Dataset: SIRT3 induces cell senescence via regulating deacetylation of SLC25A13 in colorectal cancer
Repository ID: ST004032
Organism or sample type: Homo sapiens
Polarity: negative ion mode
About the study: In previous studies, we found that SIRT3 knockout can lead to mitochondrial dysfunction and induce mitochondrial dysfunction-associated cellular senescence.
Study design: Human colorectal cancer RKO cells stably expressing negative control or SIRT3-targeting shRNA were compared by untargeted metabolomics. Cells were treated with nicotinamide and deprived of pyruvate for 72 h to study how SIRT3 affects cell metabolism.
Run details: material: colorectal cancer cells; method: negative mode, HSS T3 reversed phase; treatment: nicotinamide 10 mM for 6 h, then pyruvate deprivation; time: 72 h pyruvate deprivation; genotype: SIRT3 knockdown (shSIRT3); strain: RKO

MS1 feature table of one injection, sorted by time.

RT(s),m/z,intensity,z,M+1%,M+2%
122,306.0992,4.1e5,-,-,-
122,426.9733,3.6e5,-,-,-
122,643.1684,3.5e5,-,-,-
122,405.0558,2.5e5,-,-,-
122,399.9674,2.4e5,-,-,-
122,664.0748,2.2e5,-,-,-
122,260.0698,2.1e5,-,-,-
122,110.0229,2.1e5,-,-,-
122,186.9633,2.0e5,-,-,-
123,147.0280,2.1e6,1,7,12
123,397.9682,6.8e5,-,-,-
123,689.0591,6.3e5,1,32,-
123,396.0698,4.7e5,-,-,-
123,320.0544,2.1e5,-,-,-
123,356.9911,2.0e5,-,-,-
123,636.0712,1.8e5,-,-,-
123,424.9902,1.7e5,-,-,-
123,518.9847,1.7e5,-,-,-
124,404.0418,9.2e5,-,-,-
124,354.0599,9.0e5,-,-,-
124,354.9923,8.9e5,-,-,-
124,653.1372,7.3e5,1,22,-
124,322.0702,5.9e5,-,-,-
124,288.0646,5.3e5,-,-,-
124,123.0069,5.2e5,-,-,-
124,76.5189,4.9e5,-,-,-
124,671.0734,4.8e5,1,36,-
124,369.0704,4.2e5,-,-,-
124,357.9995,3.5e5,-,-,-
124,305.0856,3.3e5,-,-,-
124,418.0524,3.0e5,-,-,-
124,400.9970,3.0e5,-,-,-
124,370.0544,2.8e5,-,-,-
124,665.0810,2.4e5,-,-,-
124,390.0374,2.4e5,-,-,-
124,228.0977,2.3e5,-,-,-
124,651.1091,2.2e5,-,-,-
124,662.0749,2.1e5,-,-,-
124,457.9718,1.9e5,-,-,-
124,733.1129,1.8e5,-,-,-
124,456.9630,1.6e5,-,-,-
124,720.9952,1.6e5,-,-,-
125,404.0523,1.8e6,-,-,-
125,395.9709,1.7e6,-,-,-
125,231.0609,1.6e6,-,-,-
125,450.9974,1.2e6,1,20,-
125,304.0596,1.0e6,-,-,-
125,344.0311,5.8e5,-,-,-
125,657.1216,5.7e5,-,-,-
125,396.0445,5.0e5,-,-,-
125,261.0717,4.7e5,-,-,-
125,935.1366,3.8e5,1,46,-
125,254.0771,3.4e5,-,-,-
125,358.9976,3.0e5,-,-,-
125,383.9768,2.5e5,-,-,-
125,406.0000,2.4e5,-,-,-
125,440.9685,2.3e5,-,-,-
125,366.0304,2.0e5,-,-,-
125,448.9816,2.0e5,-,-,-
125,483.5342,1.9e5,-,-,-
125,629.1256,1.9e5,-,-,-
125,260.0878,1.9e5,-,-,-
125,210.0870,1.8e5,-,-,-
125,385.9718,1.6e5,-,-,-
126,336.0496,6.3e5,-,-,-
126,427.9815,4.8e5,-,-,-
126,404.9920,3.8e5,-,-,-
126,691.0584,3.6e5,-,-,-
126,422.0860,3.1e5,-,-,-
126,436.9739,2.2e5,-,-,-
126,505.9241,1.9e5,-,-,-
126,423.0029,1.9e5,-,-,-
126,675.1192,1.6e5,-,-,-
126,160.0056,1.5e5,-,-,-
127,394.9631,4.3e5,-,-,-
127,482.5295,3.7e5,-,-,-
128,127.0382,1.7e5,-,-,-
129,117.0175,1.9e6,1,6,-
129,121.0276,1.7e6,-,-,-
129,161.8740,2.5e5,-,-,-
129,185.8640,1.7e5,-,-,-
130,96.9582,2.1e6,-,-,-
130,127.0131,1.8e6,-,-,-
130,258.9148,4.4e5,-,-,-
130,227.8931,4.4e5,-,-,-
130,163.0231,2.7e5,-,-,-
130,336.0591,2.6e5,-,-,-
130,223.8988,2.3e5,-,-,-
131,225.8960,1.3e6,-,-,-
131,103.9184,1.0e6,-,-,-
131,217.8641,7.9e5,-,-,-
131,159.8769,3.6e5,-,-,-
131,222.8285,3.0e5,-,-,-
131,191.8535,2.6e5,-,-,-
131,336.8574,2.5e5,-,-,-
131,193.8141,1.7e5,-,-,-
132,207.8353,1.8e6,-,-,-
132,189.8564,1.8e6,-,-,-
132,205.8382,1.7e6,-,-,-
132,199.8035,1.7e6,-,-,-
